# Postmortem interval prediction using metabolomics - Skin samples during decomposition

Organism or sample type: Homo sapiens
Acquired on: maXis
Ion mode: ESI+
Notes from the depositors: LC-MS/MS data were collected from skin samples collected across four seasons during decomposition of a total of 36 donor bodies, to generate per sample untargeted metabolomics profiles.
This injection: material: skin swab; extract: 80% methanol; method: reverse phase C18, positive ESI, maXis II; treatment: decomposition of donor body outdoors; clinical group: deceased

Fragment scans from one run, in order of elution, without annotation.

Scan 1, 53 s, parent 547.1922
MZ          Height (%)
-----------------------
337.1020    100
338.1074    23
233.0682    14
338.0576    5

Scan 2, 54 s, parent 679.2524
MZ          Height (%)
-----------------------
365.1340    100
337.1045    72
366.1378    23
338.1056    14

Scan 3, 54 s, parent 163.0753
MZ          Height (%)
-----------------------
163.0718    100
105.0385    21
105.0182    13

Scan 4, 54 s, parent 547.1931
MZ          Height (%)
-----------------------
337.1040    100
338.1002    18
233.0788    14
338.0677    4

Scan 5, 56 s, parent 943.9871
MZ          Height (%)
-----------------------
943.9852    100
483.0905    10
901.9919    8
195.0938    6
299.9214    6
600.9296    6
383.0990    5
404.1694    5
657.9655    5
942.3231    5
676.7974    5
561.9424    4
430.1272    4
514.9548    4
337.0803    4
347.1983    4
699.3021    4
433.1076    3
618.9640    3
661.2250    3
639.0522    3
338.1058    3
679.3958    3

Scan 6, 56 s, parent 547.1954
MZ          Height (%)
-----------------------
337.1021    100
338.1073    28
233.0804    21
234.0885    8
338.0623    7
413.1526    4

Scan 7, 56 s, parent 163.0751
MZ          Height (%)
-----------------------
163.0732    100
105.0372    24
145.0895    9
105.0151    8
151.0004    8
114.9570    8
127.0689    7
106.0383    5
145.0676    5

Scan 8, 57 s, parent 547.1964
MZ          Height (%)
-----------------------
337.1050    100
338.1105    15
233.0772    13
339.1090    5

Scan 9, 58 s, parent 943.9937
MZ          Height (%)
-----------------------
943.9882    100
566.9755    8
234.0863    7
468.1563    7
365.1306    6
233.0775    5
368.0273    5
669.0690    4
765.0316    4
661.1895    4
843.1544    3
902.7894    2
879.9589    1

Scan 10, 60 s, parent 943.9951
MZ          Height (%)
-----------------------
943.9980    100
578.0491    11
714.0952    10
337.1131    7
407.2349    7
662.5026    7
450.8233    7
603.0876    7
284.8697    6
338.1524    6
338.1162    6
599.2657    6
289.1369    5
339.1985    5
400.0551    4
458.9992    4
922.1948    4
448.9610    4
659.3464    4
660.1141    4
732.7596    2
937.6947    2

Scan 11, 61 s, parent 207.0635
MZ          Height (%)
-----------------------
207.0650    100
167.0734    16

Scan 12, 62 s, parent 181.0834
MZ          Height (%)
-----------------------
181.0808    100
131.9682    20
177.9537    17
135.0599    16
109.0667    15
178.0007    4

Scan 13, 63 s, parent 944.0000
MZ          Height (%)
-----------------------
943.9890    100
902.0274    10
283.0505    9
588.0750    8
280.9475    7
624.1281    6
333.2806    6
163.0707    5
510.8622    5
829.0306    5
83.0229     5
319.9491    5
510.0533    5
630.2113    5
225.9936    4
337.0563    4
190.0372    4
665.0535    4
671.2195    4
789.9085    4
475.0930    3
601.1768    2

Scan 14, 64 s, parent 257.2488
MZ          Height (%)
-----------------------
163.0824    100
105.0355    69
197.0144    30
201.1956    25
101.0769    23
225.0474    23
189.0271    23
189.0546    22
192.1001    22
215.0290    22
111.0868    19
235.0959    17
221.0544    16
240.2363    16
247.0611    16
239.1212    16
179.0325    16
229.0768    15

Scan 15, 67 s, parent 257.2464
MZ          Height (%)
-----------------------
257.2486    100
239.1416    29
215.0207    21
110.8687    20
189.1129    20
95.0874     18
135.1089    17
163.0658    17
247.0776    17
171.0392    15
143.1069    14
243.1309    13
169.0145    13
164.0800    13
238.1896    12
247.0521    12
193.1245    7

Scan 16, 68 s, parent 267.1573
MZ          Height (%)
-----------------------
267.1607    100
211.9972    21
145.1062    20
251.1993    18
173.1008    17
127.0993    16
198.0200    15
239.1014    15
261.0097    15
263.0482    15
91.0581     13
265.2531    13
215.0222    11
243.0743    10
249.1288    10
261.0558    9

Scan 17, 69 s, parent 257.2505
MZ          Height (%)
-----------------------
182.1647    100
223.0609    95
239.1376    95
215.0072    89
238.2330    89
214.8673    85
239.0971    84
253.0988    82
163.0626    78
164.0786    73
205.0233    73
231.0593    73
132.1159    45
168.1360    44
83.0589     29

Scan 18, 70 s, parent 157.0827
MZ          Height (%)
-----------------------
157.0839    100
109.0618    16
141.0925    15

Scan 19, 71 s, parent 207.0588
MZ          Height (%)
-----------------------
207.0623    100
105.0359    50
195.0607    23
197.0157    22
76.0453     19
149.0965    14
121.0952    14

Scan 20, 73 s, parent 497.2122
MZ          Height (%)
-----------------------
337.0984    100
338.1090    44
365.1407    13
337.0139    10
339.1112    8
345.0224    7
183.1032    7
212.9751    7
233.0711    7
252.0965    7
261.1014    6
311.0875    6
288.1077    5
300.9908    5
340.1625    5
250.1120    5
285.0685    5
339.1421    5
484.3811    5
478.2808    4
479.1129    4

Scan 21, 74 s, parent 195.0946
MZ          Height (%)
-----------------------
105.0347    100
101.2618    26

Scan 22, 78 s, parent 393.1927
MZ          Height (%)
-----------------------
233.0746    100
235.0583    14
149.0219    14
365.1938    12
143.0532    12
141.0903    11
329.1865    11
195.1188    10
234.0800    9
217.0708    9
234.0601    9
291.0854    9
183.0637    7
199.0667    7
337.0890    6
185.1167    6
183.0989    6
309.1372    5

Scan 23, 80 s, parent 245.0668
MZ          Height (%)
-----------------------
245.0694    100
217.0660    42
226.1040    29
181.0467    24
227.1257    24
143.1122    23
125.0961    20
150.0920    19
229.0222    19
218.0479    19
173.0076    17
240.0926    17
155.0095    16
209.1651    14
222.0742    13
181.0881    12
228.1499    12
235.0712    12
199.0660    9
237.1715    9
111.0549    4

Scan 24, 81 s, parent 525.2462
MZ          Height (%)
-----------------------
365.1328    100
337.1146    15
366.1390    13
365.0724    8
364.9759    6
199.0556    6
490.0504    5
165.0830    5
357.1107    4
479.2953    4

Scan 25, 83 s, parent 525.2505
MZ          Height (%)
-----------------------
365.1326    100
365.0701    14
366.1378    12
337.1076    7

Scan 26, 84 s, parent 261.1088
MZ          Height (%)
-----------------------
261.1088    100
242.9987    10
143.1089    8
125.0878    7
144.1064    6
209.1082    5
198.1396    5
234.0850    5
243.0378    4

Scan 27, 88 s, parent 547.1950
MZ          Height (%)
-----------------------
337.1042    100
338.1094    24
233.0761    18
339.1161    6
332.9773    4

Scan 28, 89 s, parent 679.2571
MZ          Height (%)
-----------------------
365.1323    100
337.1047    63
366.1348    18
338.1077    10
366.0927    7

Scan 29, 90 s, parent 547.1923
MZ          Height (%)
-----------------------
337.1011    100
338.1060    16
233.0840    11
234.0817    7
233.0570    7

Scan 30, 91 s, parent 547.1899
MZ          Height (%)
-----------------------
337.1041    100
233.0740    16
338.1060    12
339.1125    5
337.9982    4
